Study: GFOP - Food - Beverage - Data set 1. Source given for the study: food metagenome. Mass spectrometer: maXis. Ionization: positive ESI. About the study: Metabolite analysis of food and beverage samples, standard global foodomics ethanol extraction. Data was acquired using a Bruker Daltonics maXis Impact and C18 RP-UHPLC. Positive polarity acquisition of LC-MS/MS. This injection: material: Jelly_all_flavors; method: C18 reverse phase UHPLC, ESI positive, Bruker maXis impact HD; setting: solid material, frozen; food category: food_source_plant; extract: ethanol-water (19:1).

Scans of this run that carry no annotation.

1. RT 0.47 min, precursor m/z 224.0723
strong (>30%): 101.0203 111.0047 138.9989 143.0298
medium (5-30%): 68.9958 85.0259 87.0057 119.0318 127.0355 129.0152 144.0321 171.0244
weak (<5%): 69.0311 97.0253 99.0435 102.0238 109.0263 112.0074 114.9990 115.0366 125.0211 130.0199 140.0017 145.0460 147.0240 153.0155 157.0089 161.0401

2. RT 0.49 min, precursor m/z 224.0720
strong (>30%): 101.0202 111.0046 138.9987 143.0301
medium (5-30%): 68.9952 85.0260 97.0256 119.0315 127.0343 129.0141 139.9996 157.0097
weak (<5%): 102.0241 109.0259 110.9721 112.0102 114.9990 115.0371 120.0748 125.0203 144.0309 145.0458 153.0113 171.0244

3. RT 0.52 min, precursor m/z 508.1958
strong (>30%): 120.0770 166.0821
medium (5-30%): 121.0804 127.0352 131.0441 145.0455 149.0550 167.0853
weak (<5%): 85.0255 97.0253 103.0513 109.0240 115.0349 130.0624 146.0497 163.0561 168.0851 325.1066 365.0972

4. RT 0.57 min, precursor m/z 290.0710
strong (>30%): 109.0252 120.0767 127.0345
medium (5-30%): 98.9713 121.0804 158.9920 166.0817 170.9909 182.9903 191.0367 200.0395 219.0113
weak (<5%): 97.0246 99.0421 101.0033 103.0516 110.0092 110.9720 119.0149 123.0386 128.0182 128.0397 128.9799 130.0445 131.0466 137.0168 145.0418 146.0188 149.0217 149.0537 152.0190 155.0228 161.0226 170.0316 177.0049 201.0017

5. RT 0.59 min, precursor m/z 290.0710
strong (>30%): 109.0253 120.0773 127.0353 166.0821
medium (5-30%): 81.0311 85.0240 86.0924 97.0259 98.9724 103.0512 110.0099 110.0297 119.0128 123.0410 125.0150 128.0193 128.0385 128.9817 129.0506 139.0355 145.0478 146.0188 152.0192 155.0248 158.9907 161.0240 170.0314 170.9920 177.0017 182.0259 182.9933 189.0010 191.0347 200.0406 201.0026 219.0120

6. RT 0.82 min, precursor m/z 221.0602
strong (>30%): 111.0040 115.0342 129.0136 138.9984 157.0450
medium (5-30%): 68.9945 87.0046 98.9706 133.0453 140.0038 143.0293
weak (<5%): 101.0201 105.0153 112.0066 119.0141 128.0180 158.9902 180.9745 198.9856

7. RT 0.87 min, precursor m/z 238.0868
strong (>30%): 111.0038 138.9981 157.0451
medium (5-30%): 68.9960 115.0347 129.0138 133.0458 157.0096
weak (<5%): 87.0052 101.9938 105.0164 112.0092 115.0003 116.0379 119.0168 120.0030 122.9713 124.9878 130.0160 133.9972 135.0379 140.0007 141.0025 144.0759 147.0232 158.0473 163.0342 185.0397 203.0492

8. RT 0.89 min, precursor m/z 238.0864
strong (>30%): 111.0037 138.9981 157.0451
medium (5-30%): 68.9946 115.0354 129.0138 133.0455 157.0095
weak (<5%): 87.0056 98.0091 101.9935 112.0084 114.9958 116.0404 120.0078 135.0380 140.0009 140.9826 141.0021 144.0741 147.0263 158.0499 158.9921 163.0342 185.0391

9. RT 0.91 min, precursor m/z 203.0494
strong (>30%): 111.0045 118.0610 130.0621 132.0760 142.0613 143.0682 144.0768 146.0553
medium (5-30%): 68.9949 91.0515 115.0506 117.0535 138.9990 159.0857 160.0696 170.0569 188.0657
weak (<5%): 119.0591

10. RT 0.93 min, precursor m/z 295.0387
strong (>30%): 163.0344
medium (5-30%): 117.0295 135.0400 145.0240 164.0371
weak (<5%): 89.0369 107.0464 118.0319 132.0791 136.0445 146.0291

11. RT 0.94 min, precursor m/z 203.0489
strong (>30%): 118.0620 143.0690 144.0779 146.0558
medium (5-30%): 91.0518 111.0061 115.0504 117.0539 119.0642 130.0611 132.0763 138.9988 142.0616 159.0847 170.0560 188.0660
weak (<5%): 145.0804 147.0627 155.0564

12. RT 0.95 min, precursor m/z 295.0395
strong (>30%): 163.0347
medium (5-30%): 117.0301 135.0401 145.0242 164.0381
weak (<5%): 89.0371 107.0455 136.0446 146.0265 229.0410

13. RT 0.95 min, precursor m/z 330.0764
strong (>30%): 163.0349
medium (5-30%): 117.0300 135.0399 145.0245 164.0378
weak (<5%): 89.0355 146.0279 146.0582 165.0424 188.0667 200.9856 203.0463 218.9907 237.0010 255.0128

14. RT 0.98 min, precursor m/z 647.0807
strong (>30%): 163.0348 173.0027 185.0176 335.0326
medium (5-30%): 145.0557 164.0361 186.0201 336.0378 365.0960
weak (<5%): 165.0420 435.1454

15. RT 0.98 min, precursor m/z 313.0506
strong (>30%): 163.0352
medium (5-30%): 117.0309 135.0410 145.0245 164.0389
weak (<5%): 89.0366 107.0468 136.0417 146.0274 311.0725

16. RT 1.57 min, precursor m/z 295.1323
strong (>30%): 147.0414
medium (5-30%): 119.0471 120.0790 148.0449
weak (<5%): 84.0437 85.0266 91.0523 120.0513 133.0780

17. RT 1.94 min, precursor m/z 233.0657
strong (>30%): 143.0703 158.0939 168.0784
medium (5-30%): 98.9746 130.0632 144.0767 146.0572 154.0621 156.0784 157.0856 159.0971 167.0705 169.0833
weak (<5%): 110.9764 115.0515 116.9847 117.0589 118.0643 124.9898 128.0594 131.0600 132.0723 141.0671 142.0604 145.0808 155.0643 158.9959 162.0344 166.9996 177.0038 188.0696 196.0736 201.0064 214.0846 219.0120

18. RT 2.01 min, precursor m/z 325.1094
strong (>30%): 147.0414
medium (5-30%): 119.0467 127.0356 163.0376 165.0531
weak (<5%): 109.0265 145.0434 148.0454 158.9938 164.0404 176.0530

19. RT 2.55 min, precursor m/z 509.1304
strong (>30%): 147.0416
medium (5-30%): 148.0455 162.9909 201.0057 223.0541 249.0215 277.0378 295.0448 305.0302 306.0291 323.0430 339.0378 346.0797 349.0894 365.0520

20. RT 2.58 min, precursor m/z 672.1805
strong (>30%): 349.0880
medium (5-30%): 147.0417 309.0954 346.0786 350.0899
weak (<5%): 148.0464 165.0526 187.0351 291.0850 310.1002 327.1079 365.0506

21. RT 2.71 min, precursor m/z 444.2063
strong (>30%): 87.0422 115.0736 133.0838 317.1200
medium (5-30%): 115.0369 145.0467 189.0047 277.0306

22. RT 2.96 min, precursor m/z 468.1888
strong (>30%): 147.0422 303.0479
medium (5-30%): 100.0226 107.0838 120.0781 136.0713 140.0658 146.0231 148.0441 149.0924 166.0514 167.1027 177.0524 177.1013 188.0354 200.0345 248.0605 265.1173 266.0674 304.0540 305.0574
weak (<5%): 110.0693 149.0235 158.0233

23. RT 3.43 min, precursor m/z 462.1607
strong (>30%): 136.0368 168.0629
medium (5-30%): 127.0362 133.0473 135.1130 137.0410 169.0668 301.0663 330.1159
weak (<5%): 85.0266 93.0700 97.0273 103.0378 108.0432 115.0391 131.0826 136.1135 145.0489 147.0420 149.0943 150.0530 153.1272 169.1198 171.0470 178.0471 210.0709 214.0459 264.0826 291.0386 294.0918 302.0735 317.0819 323.0782 331.1253 421.1323 455.1261

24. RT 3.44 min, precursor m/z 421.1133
strong (>30%): 259.0589 421.1123
medium (5-30%): 213.0530 260.0621 261.0560
weak (<5%): 185.0410 214.0560 219.0143

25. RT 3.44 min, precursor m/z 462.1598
strong (>30%): 136.0367 168.0625
medium (5-30%): 85.0255 127.0375 133.0477 135.1146 137.0397 145.0498 210.0724 330.1150
weak (<5%): 109.0258 115.0357 120.0764 151.1087 169.0664 178.0505 214.0425 232.0594 253.0450 264.0851 285.0458 294.0920 301.0644 303.0486 421.1307

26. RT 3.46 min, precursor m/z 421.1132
strong (>30%): 259.0592
medium (5-30%): 213.0528 260.0627 421.1133
weak (<5%): 85.0272 147.0457 185.0416 193.0355 201.0050 219.0183 261.0565 419.1894

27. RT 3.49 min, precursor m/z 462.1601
strong (>30%): 136.0370 168.0634
medium (5-30%): 137.0400 169.0658 330.1171
weak (<5%): 73.0273 85.0274 97.0269 109.0262 115.0373 127.0364 133.0481 145.0473 150.0525 160.0374 178.0492 210.0752 214.0467 232.0577 246.0742 250.0668 262.0682 264.0849 294.0953 331.1204

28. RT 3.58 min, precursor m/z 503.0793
strong (>30%): 303.0502 319.0413 341.0244 393.0098 503.0813
medium (5-30%): 120.0779 137.0593 147.0413 185.0412 212.1272 216.1229 230.1344 248.1473 263.1700 304.0526 317.0857 340.0185 356.9902 374.9987 376.0013 394.0154 411.0197 420.2470 421.2571 422.2660
weak (<5%): 501.2023

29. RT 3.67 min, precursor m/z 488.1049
strong (>30%): 287.0525
medium (5-30%): 147.0439 288.0579 335.0894
weak (<5%): 151.0343

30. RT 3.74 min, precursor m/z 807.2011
strong (>30%): 147.0417
medium (5-30%): 148.0446 153.0158 165.0531 167.0314 171.0267 291.0851 309.0948
weak (<5%): 119.0477 127.0360 139.0373 168.0365 172.0311 209.0446 292.0858 310.1006

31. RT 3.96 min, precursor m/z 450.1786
strong (>30%): 287.0527
medium (5-30%): 79.0515 107.0837 125.0934 146.0251 149.0943 151.1110 188.0351 200.0369 248.0570 266.0669 288.0556
weak (<5%): 85.0287 97.0268 100.0195 105.0686 108.0864 109.0998 121.0976 122.0258 133.0965 147.0407 167.1061 191.0325 202.0538 218.0455 230.0485 331.0848

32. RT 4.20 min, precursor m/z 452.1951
strong (>30%): 109.0992 133.0997 146.0247 151.1092 200.0346 248.0580 266.0670
medium (5-30%): 81.0685 100.0188 107.0495 107.0837 120.0785 122.0254 123.1143 127.0738 135.1179 142.0304 147.0295 158.0239 169.1184 171.0122 188.0342 191.0333 202.0521 212.0376 218.0442 230.0459 249.0581 267.0642 361.1088 416.1698
weak (<5%): 110.1046 112.0196 134.1034 148.0196 434.1785

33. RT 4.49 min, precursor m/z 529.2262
strong (>30%): 529.2242
medium (5-30%): 123.1120 147.0454 189.1646 527.1567

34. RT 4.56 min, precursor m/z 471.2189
strong (>30%): 471.2206
medium (5-30%): 203.0528 303.0443 333.0750 335.0928 340.9950 359.0075 377.0157 395.0276

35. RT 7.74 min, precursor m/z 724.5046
strong (>30%): 372.2411 372.7430 375.2494
medium (5-30%): 196.1094 317.1773 373.2442 376.2531
weak (<5%): 130.9990 149.0097 205.1147 242.1342 261.2186 318.1799 335.1883 335.2565 373.7455 374.2378 391.2149

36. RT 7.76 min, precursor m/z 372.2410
strong (>30%): 130.9997 317.1776 335.1879
medium (5-30%): 81.0682 93.0682 95.0837 107.0826 109.0999 112.9883 119.0840 121.0992 131.0814 133.0987 135.1141 147.1144 149.0076 149.1294 159.1180 167.0206 196.1085 261.2172 318.1809 336.1941
weak (<5%): 79.0523 98.9726 100.9886 105.0690 117.0671 123.1118 145.0987 161.1305 163.1458 243.2069 262.2251 319.1838 353.2025

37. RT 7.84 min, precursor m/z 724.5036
strong (>30%): 375.2484
medium (5-30%): 196.1096 372.2412 372.7443 376.2531
weak (<5%): 130.9994 261.2209 317.1767 335.1865 373.2434 551.5037 599.5015 601.5269

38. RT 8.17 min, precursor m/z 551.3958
strong (>30%): 130.9989 197.1179 319.1946 337.2039 374.2565 374.7581
medium (5-30%): 81.0690 95.0835 149.0092 206.1227 243.1406 263.2344 320.1953 337.2716 338.2047 355.2104 375.2592 393.2301
weak (<5%): 109.0983 121.0987 123.1153 133.0995 137.1295 165.1617 167.0215 199.1121 223.0499 244.1474 287.1518 338.2781 376.2523 395.2738

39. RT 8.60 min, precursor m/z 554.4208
strong (>30%): 244.1482 339.2192 376.2725 376.7741
medium (5-30%): 130.9990 149.0093 207.1305 223.0456 321.2068 322.2118 339.2870 340.2228 357.2294 377.2746 395.2471
weak (<5%): 83.0840 95.0829 97.0997 109.1000 111.1161 112.0274 121.0993 135.1135 149.1296 198.1250 245.1527 247.2408 253.1533 265.2541 341.2285 358.2324 377.7770 378.2691 396.2499 396.7876 413.2570

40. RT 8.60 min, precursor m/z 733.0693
strong (>30%): 379.2810
medium (5-30%): 376.2726 376.7741 380.2841
weak (<5%): 244.1493 377.2753 381.2862
